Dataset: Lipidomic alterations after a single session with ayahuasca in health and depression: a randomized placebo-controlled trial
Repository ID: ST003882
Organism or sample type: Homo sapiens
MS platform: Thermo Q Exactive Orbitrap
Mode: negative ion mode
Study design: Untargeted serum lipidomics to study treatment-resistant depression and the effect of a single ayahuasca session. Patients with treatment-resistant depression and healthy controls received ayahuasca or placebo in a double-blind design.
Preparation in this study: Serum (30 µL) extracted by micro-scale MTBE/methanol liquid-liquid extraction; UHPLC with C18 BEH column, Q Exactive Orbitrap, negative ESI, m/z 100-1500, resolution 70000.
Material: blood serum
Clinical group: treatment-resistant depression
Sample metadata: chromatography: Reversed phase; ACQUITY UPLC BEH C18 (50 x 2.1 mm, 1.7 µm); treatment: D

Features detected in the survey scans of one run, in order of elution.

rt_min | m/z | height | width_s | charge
1.92 | 746.9245 | 1.5e5 | 4 | -
1.92 | 331.1765 | 1.5e5 | 5 | -
1.92 | 401.2178 | 1.3e5 | 6 | -
1.92 | 431.2283 | 1.2e5 | 7 | -
1.92 | 388.9837 | 1.2e5 | 7 | -
1.92 | 343.1759 | 1.2e5 | 10 | -
1.92 | 404.9512 | 1.2e5 | 6 | -
1.92 | 375.1659 | 1.1e5 | 4 | -
1.92 | 489.2708 | 1.1e5 | 5 | -
1.92 | 417.3220 | 1.0e5 | 18 | -
1.92 | 547.3113 | 1.0e5 | 4 | -
1.93 | 582.9188 | 4.4e5 | 6 | -
1.93 | 118.9695 | 4.4e5 | 8 | -
1.93 | 582.9732 | 3.5e5 | 5 | -
1.93 | 649.0093 | 3.3e5 | 4 | -
1.93 | 660.8424 | 2.6e5 | 4 | -
1.93 | 282.9754 | 2.4e5 | 4 | -
1.93 | 277.9427 | 2.2e5 | 7 | -
1.93 | 426.9330 | 1.8e5 | 7 | -
1.93 | 508.9359 | 1.8e5 | 6 | -
1.93 | 331.0001 | 1.7e5 | 6 | -
1.93 | 560.9367 | 1.4e5 | 6 | -
1.93 | 171.0274 | 1.3e5 | 6 | -
1.94 | 478.9338 | 5.2e5 | 7 | -
1.94 | 129.9758 | 4.2e5 | 6 | -
1.94 | 255.9601 | 3.9e5 | 9 | -
1.94 | 256.9579 | 2.4e5 | 12 | -
1.96 | 578.8387 | 1.4e5 | 2 | -
1.97 | 146.9593 | 1.4e5 | 3 | -
1.97 | 474.9082 | 9.3e4 | 19 | -
1.98 | 414.8869 | 4.4e5 | 22 | -
1.98 | 197.9631 | 3.7e5 | 5 | -
1.98 | 144.0277 | 2.8e5 | 8 | -
1.98 | 140.9735 | 2.6e5 | 2 | -
1.98 | 147.9629 | 2.0e5 | 149 | -
1.98 | 556.8566 | 1.7e5 | 12 | -
1.99 | 234.1579 | 2.5e5 | 8 | -
1.99 | 230.0281 | 1.8e5 | 7 | -
2.01 | 474.8536 | 2.0e5 | 74 | -
2.02 | 121.9441 | 5.4e5 | 87 | -
2.02 | 148.9701 | 3.3e5 | 208 | -
2.02 | 396.8762 | 1.4e5 | 9 | -
2.04 | 247.1702 | 1.9e5 | 6 | -
2.06 | 359.2204 | 1.5e5 | 5 | -
2.08 | 300.9120 | 9.6e4 | 79 | -
2.08 | 172.9499 | 9.5e4 | 14 | -
2.09 | 801.4754 | 2.2e5 | 4 | 1
2.12 | 356.9761 | 1.1e5 | 17 | -
2.13 | 140.9727 | 1.7e5 | 7 | -
2.13 | 144.0276 | 1.4e5 | 6 | -
2.14 | 323.1895 | 2.3e5 | 7 | -
2.15 | 309.2048 | 3.9e5 | 6 | 1
2.17 | 330.9557 | 1.6e5 | 88 | -
2.19 | 274.9718 | 4.7e5 | 171 | -
2.23 | 409.2358 | 1.6e5 | 6 | -
2.23 | 172.9504 | 9.2e4 | 12 | -
2.25 | 136.9359 | 9.1e4 | 25 | -
2.28 | 144.0278 | 1.4e5 | 19 | -
2.29 | 320.9970 | 3.0e5 | 6 | -
2.29 | 330.9017 | 2.7e5 | 10 | -
2.29 | 233.9783 | 1.5e5 | 89 | -
2.29 | 430.8603 | 1.5e5 | 7 | -
2.30 | 270.9350 | 2.1e5 | 8 | -
2.30 | 162.9398 | 1.5e5 | 7 | -
2.30 | 352.9379 | 1.3e5 | 8 | -
2.30 | 408.8792 | 1.2e5 | 7 | -
2.31 | 412.9045 | 2.0e5 | 7 | -
2.31 | 238.9938 | 1.9e5 | 7 | -
2.31 | 142.9751 | 1.5e5 | 9 | -
2.31 | 171.0200 | 9.3e4 | 111 | -
2.33 | 817.5787 | 1.1e5 | 33 | -
2.40 | 534.8202 | 1.1e5 | 60 | -
2.40 | 275.9711 | 1.0e5 | 19 | -
2.42 | 335.2204 | 2.8e5 | 7 | 1
2.44 | 349.2051 | 2.3e5 | 6 | -
2.45 | 146.9599 | 1.7e5 | 36 | -
2.46 | 141.0124 | 2.2e5 | 9 | -
2.47 | 435.8608 | 1.6e5 | 53 | -
2.47 | 172.9501 | 1.0e5 | 24 | -
2.47 | 142.9097 | 1.0e5 | 85 | -
2.47 | 165.0407 | 9.1e4 | 52 | -
2.51 | 254.9065 | 1.1e5 | 42 | -
2.53 | 654.8080 | 1.1e5 | 55 | -
2.55 | 129.0194 | 1.1e5 | 75 | -
2.57 | 448.8460 | 1.4e5 | 21 | -
2.57 | 172.9656 | 1.1e5 | 66 | -
2.60 | 385.2359 | 1.3e5 | 7 | -
2.62 | 173.0454 | 9.1e4 | 40 | -
2.68 | 141.0617 | 1.6e5 | 26 | -
2.69 | 314.8733 | 1.1e5 | 31 | -
2.69 | 172.9500 | 1.0e5 | 14 | -
2.69 | 339.2901 | 9.4e4 | 22 | -
2.71 | 235.9210 | 9.9e4 | 38 | -
2.72 | 161.0455 | 9.5e4 | 52 | -
2.76 | 467.3130 | 1.7e5 | 3 | -
2.76 | 376.8911 | 1.3e5 | 69 | -
2.77 | 512.8384 | 1.5e5 | 38 | -
2.77 | 431.3012 | 1.1e5 | 6 | -
2.77 | 274.8794 | 1.0e5 | 59 | -
2.78 | 358.9457 | 1.2e5 | 19 | -
2.78 | 114.9363 | 9.6e4 | 19 | -
2.79 | 155.1077 | 9.7e4 | 66 | -
2.83 | 352.9487 | 1.4e5 | 70 | -
2.84 | 494.8279 | 1.5e5 | 24 | -
2.84 | 141.0627 | 1.4e5 | 7 | -
2.84 | 293.9453 | 1.1e5 | 72 | -
2.86 | 572.8051 | 1.7e5 | 21 | -
2.86 | 140.9730 | 1.4e5 | 13 | -
2.87 | 172.9501 | 9.7e4 | 43 | -
2.88 | 141.0111 | 3.1e5 | 26 | -
2.88 | 146.9601 | 1.6e5 | 9 | -
2.89 | 242.2206 | 3.2e5 | 7 | -
2.89 | 352.8571 | 1.0e5 | 26 | -
2.90 | 443.2398 | 9.5e4 | 6 | -
2.90 | 186.1135 | 9.5e4 | 62 | -
2.92 | 375.8938 | 2.1e5 | 61 | -
2.92 | 453.1983 | 1.6e5 | 7 | -
2.92 | 417.3222 | 1.0e5 | 18 | -
2.93 | 434.8612 | 4.6e5 | 82 | -
2.93 | 294.8882 | 3.2e5 | 78 | -
2.93 | 436.8583 | 1.0e5 | 49 | -
2.95 | 372.8651 | 2.0e5 | 56 | -
3.00 | 430.8355 | 2.5e5 | 68 | 1
3.00 | 294.9426 | 9.3e4 | 75 | -
3.03 | 508.8125 | 1.7e5 | 58 | -
3.04 | 311.9015 | 4.8e5 | 128 | -
3.04 | 293.8911 | 4.4e5 | 144 | -
3.04 | 312.8988 | 3.2e5 | 84 | 1
3.04 | 371.8681 | 2.7e5 | 88 | -
3.04 | 140.9739 | 9.6e4 | 5 | -
3.05 | 524.2779 | 2.0e5 | 5 | -
3.08 | 329.2485 | 5.4e5 | 8 | 1
3.08 | 467.3120 | 2.2e5 | 10 | -
3.09 | 112.0016 | 1.2e5 | 26 | -
3.14 | 337.1427 | 3.0e5 | 6 | -
3.14 | 444.8636 | 1.1e5 | 29 | -
3.14 | 125.8998 | 1.1e5 | 16 | -
3.15 | 347.1714 | 2.7e5 | 6 | -
3.16 | 339.1395 | 1.1e5 | 7 | -
3.17 | 141.0112 | 2.9e5 | 11 | -
3.17 | 334.9926 | 1.2e5 | 34 | -
3.17 | 412.8243 | 1.0e5 | 46 | -
3.19 | 348.2753 | 9.3e4 | 25 | -
3.21 | 270.8986 | 1.5e5 | 109 | -
3.21 | 290.9058 | 1.1e5 | 18 | -
3.22 | 140.9735 | 1.2e5 | 8 | -
3.22 | 340.2030 | 1.0e5 | 75 | -
3.24 | 500.2778 | 1.2e5 | 7 | -
3.25 | 278.0006 | 3.4e5 | 206 | -
3.25 | 146.9599 | 1.9e5 | 30 | -
3.26 | 122.0329 | 9.4e4 | 58 | -
3.27 | 442.9796 | 1.8e5 | 31 | -
3.27 | 217.0201 | 1.0e5 | 6 | -
3.29 | 330.9470 | 2.1e5 | 25 | -
3.29 | 216.9849 | 9.6e4 | 13 | -
3.30 | 358.9507 | 9.5e4 | 18 | -
3.31 | 408.8696 | 1.6e5 | 46 | -
3.32 | 140.9718 | 1.4e5 | 37 | -
3.33 | 188.8975 | 2.8e5 | 205 | -
3.33 | 141.0113 | 2.7e5 | 23 | -
3.33 | 412.8949 | 1.9e5 | 28 | -
3.33 | 114.9363 | 9.2e4 | 11 | -
3.33 | 550.8398 | 9.1e4 | 6 | -
3.35 | 392.9064 | 4.2e5 | 145 | -
3.35 | 434.9316 | 1.7e5 | 23 | -
3.35 | 146.9606 | 1.5e5 | 29 | -
3.35 | 543.2842 | 1.2e5 | 59 | -
3.36 | 216.9849 | 9.5e4 | 7 | -
3.37 | 390.9137 | 2.6e5 | 55 | -
3.37 | 194.9557 | 2.4e5 | 39 | -
3.38 | 364.9280 | 1.3e5 | 34 | -
3.38 | 457.9982 | 1.2e5 | 12 | -
3.39 | 118.0411 | 1.3e5 | 10 | -
3.39 | 201.0153 | 1.3e5 | 6 | -
3.39 | 253.1444 | 1.0e5 | 17 | -
3.41 | 451.8751 | 1.7e5 | 51 | -
3.42 | 216.9919 | 5.0e5 | 77 | -
3.42 | 318.9949 | 3.7e5 | 30 | -
3.42 | 204.0264 | 2.0e5 | 28 | -
3.42 | 141.0614 | 1.3e5 | 9 | -
3.42 | 149.0606 | 1.0e5 | 6 | -
3.42 | 376.9436 | 9.7e4 | 42 | -
3.42 | 125.9001 | 9.3e4 | 11 | -
3.43 | 379.0036 | 3.7e5 | 14 | -
3.43 | 360.9766 | 3.6e5 | 30 | -
3.43 | 314.9158 | 3.3e5 | 22 | -
3.43 | 217.0893 | 2.2e5 | 28 | -
3.43 | 336.9518 | 2.0e5 | 19 | -
3.43 | 211.9313 | 1.1e5 | 102 | -
3.43 | 392.8928 | 1.1e5 | 17 | -
3.43 | 425.0402 | 1.0e5 | 14 | -
3.43 | 401.9994 | 9.7e4 | 10 | -
3.43 | 316.9250 | 9.2e4 | 27 | -
3.44 | 394.9812 | 4.8e5 | 19 | 1
3.44 | 217.0117 | 3.7e5 | 39 | -
3.44 | 255.9486 | 3.7e5 | 30 | -
3.44 | 344.9989 | 2.8e5 | 15 | -
3.44 | 365.0315 | 2.6e5 | 22 | -
3.44 | 378.9850 | 2.0e5 | 17 | -
3.44 | 176.9809 | 2.0e5 | 17 | -
3.44 | 216.9888 | 1.9e5 | 42 | -
3.44 | 614.9843 | 1.8e5 | 23 | -
3.44 | 194.9818 | 1.2e5 | 9 | -
3.44 | 188.0051 | 1.1e5 | 17 | -
3.44 | 276.9313 | 1.1e5 | 32 | -
3.44 | 476.2780 | 9.1e4 | 6 | -
3.45 | 300.0095 | 5.8e5 | 60 | -
3.45 | 218.9991 | 5.2e5 | 60 | -
3.45 | 441.0177 | 4.8e5 | 18 | -
3.45 | 217.0140 | 4.6e5 | 81 | -
3.45 | 343.0370 | 3.8e5 | 12 | 1
3.45 | 476.9844 | 3.6e5 | 22 | 1
3.45 | 517.0039 | 3.1e5 | 6 | 1
3.45 | 538.9982 | 2.8e5 | 34 | -
3.45 | 330.8926 | 2.7e5 | 63 | -
3.45 | 189.0073 | 1.8e5 | 18 | -
3.45 | 157.0355 | 1.7e5 | 21 | -
3.45 | 279.0391 | 1.4e5 | 6 | -
3.45 | 599.0064 | 1.2e5 | 9 | -
3.45 | 568.9479 | 1.2e5 | 31 | -
3.45 | 221.9993 | 1.2e5 | 44 | -
3.45 | 271.9255 | 1.1e5 | 31 | -
3.45 | 299.0425 | 1.0e5 | 22 | -
3.45 | 501.0266 | 9.6e4 | 10 | -
3.45 | 178.9782 | 9.5e4 | 25 | -
3.45 | 492.9618 | 9.3e4 | 22 | -
3.47 | 174.9924 | 3.4e5 | 47 | -
3.47 | 203.9907 | 2.2e5 | 45 | -
3.47 | 269.0131 | 1.9e5 | 32 | -
3.47 | 222.9764 | 1.9e5 | 14 | -
3.47 | 302.9990 | 1.8e5 | 31 | -
3.47 | 406.9360 | 1.2e5 | 57 | -
3.47 | 523.0207 | 1.2e5 | 8 | -
3.47 | 229.1077 | 9.3e4 | 5 | -
3.47 | 412.9373 | 9.2e4 | 12 | -
3.47 | 353.9290 | 9.1e4 | 28 | -
3.48 | 216.9177 | 2.2e5 | 25 | -
3.48 | 194.9280 | 1.2e5 | 33 | -
3.49 | 203.9828 | 2.5e5 | 45 | -
3.49 | 442.0199 | 1.3e5 | 15 | -
3.49 | 206.9804 | 1.0e5 | 38 | -
3.49 | 550.8398 | 9.9e4 | 10 | -
3.49 | 315.9155 | 9.3e4 | 23 | -
3.50 | 346.8785 | 5.4e5 | 111 | -
3.50 | 256.9459 | 4.5e5 | 25 | -
3.50 | 380.0048 | 1.3e5 | 12 | -
3.50 | 159.0148 | 1.0e5 | 26 | -
3.52 | 125.9000 | 9.9e4 | 4 | -
3.53 | 412.8738 | 1.5e5 | 107 | -
3.54 | 373.8975 | 4.0e5 | 93 | -
3.54 | 216.9944 | 3.8e5 | 32 | -
3.54 | 209.9341 | 2.7e5 | 145 | -
3.54 | 348.8755 | 2.6e5 | 104 | -
3.54 | 314.9803 | 2.1e5 | 44 | -
3.54 | 188.0104 | 1.3e5 | 22 | -
3.54 | 218.9633 | 1.2e5 | 125 | -
3.55 | 469.8853 | 3.8e5 | 91 | -
3.55 | 400.9981 | 2.8e5 | 26 | -
3.55 | 532.9812 | 2.4e5 | 29 | -
3.55 | 428.9149 | 1.5e5 | 5 | -
3.55 | 184.0102 | 9.7e4 | 12 | -
3.56 | 315.9272 | 4.6e5 | 171 | -
3.56 | 547.8626 | 1.4e5 | 44 | -
3.58 | 289.9085 | 2.1e5 | 76 | -
3.58 | 424.8560 | 1.5e5 | 86 | -
3.59 | 385.9704 | 1.9e5 | 79 | -
3.59 | 141.0628 | 9.6e4 | 5 | -
3.60 | 412.9501 | 1.2e5 | 49 | -
3.60 | 219.9991 | 1.1e5 | 25 | -
3.61 | 268.9014 | 3.2e5 | 161 | -
3.61 | 217.0171 | 1.6e5 | 9 | -
3.61 | 234.9758 | 1.6e5 | 97 | -
3.61 | 237.9504 | 1.2e5 | 125 | -
3.61 | 319.9961 | 1.1e5 | 16 | -
3.62 | 287.9114 | 4.4e5 | 148 | -
3.62 | 201.0348 | 1.3e5 | 7 | -
3.62 | 125.8998 | 1.0e5 | 9 | -
3.62 | 472.9168 | 9.2e4 | 41 | -
3.64 | 334.8966 | 3.5e5 | 137 | -
3.64 | 334.9927 | 1.0e5 | 49 | -
3.65 | 141.0112 | 2.7e5 | 20 | -
3.65 | 146.9599 | 1.5e5 | 36 | -
3.65 | 141.0616 | 1.4e5 | 20 | -
3.65 | 490.8730 | 1.2e5 | 29 | -
3.66 | 336.8936 | 2.0e5 | 54 | -
3.66 | 217.0863 | 1.8e5 | 5 | -
3.67 | 414.8725 | 1.0e5 | 38 | -
3.68 | 190.8945 | 1.9e5 | 116 | -
3.68 | 817.5791 | 9.7e4 | 25 | -
3.70 | 303.1815 | 1.1e5 | 6 | -
3.71 | 366.8858 | 4.5e5 | 137 | 1
3.72 | 188.9718 | 9.9e4 | 21 | -
3.73 | 234.9288 | 1.4e5 | 49 | -
3.75 | 113.0608 | 9.9e4 | 123 | -
3.76 | 355.9778 | 5.9e5 | 173 | -
3.76 | 125.9000 | 1.5e5 | 11 | -
3.76 | 550.8397 | 9.6e4 | 21 | -
3.76 | 187.1340 | 9.4e4 | 7 | -
3.77 | 543.2977 | 4.8e5 | 6 | 1
3.77 | 347.8781 | 1.4e5 | 112 | -
3.78 | 136.9359 | 9.4e4 | 11 | -
3.81 | 216.9188 | 1.6e5 | 30 | -
3.81 | 274.8795 | 1.1e5 | 26 | -
3.82 | 188.0353 | 1.6e5 | 81 | -
3.85 | 236.9531 | 1.6e5 | 140 | -
3.87 | 141.0115 | 2.5e5 | 13 | -
3.87 | 376.9437 | 9.8e4 | 26 | -
3.88 | 397.2443 | 2.0e5 | 6 | -
3.88 | 429.1980 | 1.7e5 | 9 | -
3.88 | 315.2539 | 9.4e4 | 7 | -
3.88 | 241.1445 | 9.2e4 | 91 | -
3.89 | 419.2393 | 2.4e5 | 7 | -
3.89 | 393.2678 | 1.9e5 | 6 | -
3.89 | 173.1043 | 1.6e5 | 32 | -
3.89 | 323.2203 | 1.1e5 | 9 | -
3.89 | 305.2487 | 9.8e4 | 9 | -
3.90 | 131.0713 | 1.2e5 | 19 | -
3.90 | 332.8838 | 1.0e5 | 35 | -
3.90 | 141.0080 | 9.6e4 | 12 | -
3.91 | 495.2248 | 2.4e5 | 7 | -
3.91 | 442.8665 | 2.1e5 | 105 | 1
3.91 | 365.8885 | 2.0e5 | 88 | -
3.91 | 316.9248 | 1.2e5 | 23 | -
3.91 | 423.2603 | 1.1e5 | 8 | -
3.94 | 146.9599 | 1.6e5 | 37 | -
3.94 | 161.0455 | 1.2e5 | 50 | -
3.95 | 217.0171 | 1.3e5 | 10 | -
3.95 | 418.9126 | 1.2e5 | 10 | -
3.96 | 393.9041 | 2.2e5 | 122 | 1
3.96 | 130.9922 | 1.8e5 | 24 | -
3.96 | 490.8729 | 1.2e5 | 13 | -
3.96 | 112.0016 | 1.1e5 | 92 | -
3.98 | 141.0113 | 2.7e5 | 22 | -
3.98 | 216.9157 | 1.2e5 | 9 | -
3.99 | 267.2329 | 2.1e5 | 10 | -
3.99 | 286.9507 | 1.0e5 | 82 | -
4.01 | 433.9552 | 1.9e5 | 20 | -
4.02 | 295.9201 | 2.6e5 | 144 | -
4.02 | 256.9194 | 1.7e5 | 161 | -
4.02 | 246.9941 | 1.2e5 | 58 | -
4.04 | 299.1497 | 1.0e5 | 17 | -
4.05 | 470.8850 | 1.1e5 | 88 | -
4.06 | 165.0192 | 9.3e4 | 17 | -
4.12 | 217.0898 | 1.2e5 | 6 | -
4.13 | 142.9098 | 1.0e5 | 44 | -
4.16 | 140.9723 | 1.3e5 | 29 | -
4.18 | 216.9888 | 1.3e5 | 12 | -
4.18 | 194.9400 | 1.1e5 | 11 | -
4.20 | 125.9000 | 1.1e5 | 14 | -
4.23 | 217.0175 | 1.3e5 | 14 | -
4.24 | 146.9720 | 1.9e5 | 205 | -
4.24 | 367.8858 | 1.0e5 | 7 | -
4.28 | 189.9796 | 1.9e5 | 4 | -
4.28 | 512.8383 | 1.0e5 | 75 | -
4.30 | 141.0612 | 1.5e5 | 28 | -
4.30 | 141.0244 | 1.2e5 | 31 | -
4.30 | 165.0408 | 9.7e4 | 85 | -
4.30 | 376.8914 | 9.3e4 | 29 | -
4.31 | 141.0122 | 2.3e5 | 9 | -
4.33 | 141.0110 | 2.7e5 | 13 | -
4.33 | 331.2641 | 2.6e5 | 8 | -
4.35 | 349.2361 | 1.1e5 | 7 | -
4.35 | 332.8838 | 9.2e4 | 48 | -
4.36 | 307.9930 | 2.9e5 | 108 | -
4.36 | 419.2832 | 2.0e5 | 7 | -
4.36 | 300.0811 | 9.3e4 | 12 | -
4.38 | 521.2393 | 2.1e5 | 12 | -
4.38 | 445.2554 | 1.8e5 | 7 | -
4.38 | 455.2136 | 1.8e5 | 8 | -
4.38 | 449.2758 | 1.4e5 | 7 | -
4.38 | 318.0368 | 1.1e5 | 9 | -
4.39 | 439.2376 | 5.5e5 | 9 | 1
4.39 | 125.9001 | 1.6e5 | 6 | -
4.39 | 358.9514 | 1.1e5 | 4 | -
4.39 | 100.9336 | 9.7e4 | 10 | -
4.39 | 357.1918 | 9.1e4 | 38 | -
4.40 | 328.9589 | 4.5e5 | 178 | -
4.40 | 423.2601 | 1.4e5 | 7 | -
4.41 | 687.5423 | 4.3e5 | 3 | 1
4.41 | 817.5787 | 1.4e5 | 14 | -
4.41 | 452.2779 | 1.3e5 | 6 | -
4.41 | 490.2498 | 1.1e5 | 13 | -
4.41 | 217.0905 | 1.1e5 | 12 | -
4.41 | 157.0505 | 9.9e4 | 33 | -
4.41 | 494.8277 | 9.4e4 | 15 | -
4.42 | 146.9601 | 1.4e5 | 12 | -
4.42 | 417.3222 | 1.2e5 | 53 | -
4.42 | 327.2540 | 9.2e4 | 24 | -
4.44 | 141.0224 | 3.0e5 | 101 | -
4.44 | 141.0628 | 1.1e5 | 12 | -
4.45 | 221.0666 | 1.0e5 | 62 | -
4.46 | 145.0982 | 1.1e5 | 56 | -
4.46 | 176.9809 | 1.1e5 | 31 | -
4.47 | 299.1499 | 9.5e4 | 32 | -
4.48 | 146.9597 | 1.6e5 | 9 | -
4.50 | 140.9722 | 1.4e5 | 35 | -
4.51 | 141.0110 | 2.6e5 | 12 | -
4.51 | 378.9851 | 1.0e5 | 14 | -
4.56 | 351.2517 | 9.1e4 | 9 | -
4.57 | 245.9969 | 1.7e5 | 9 | -
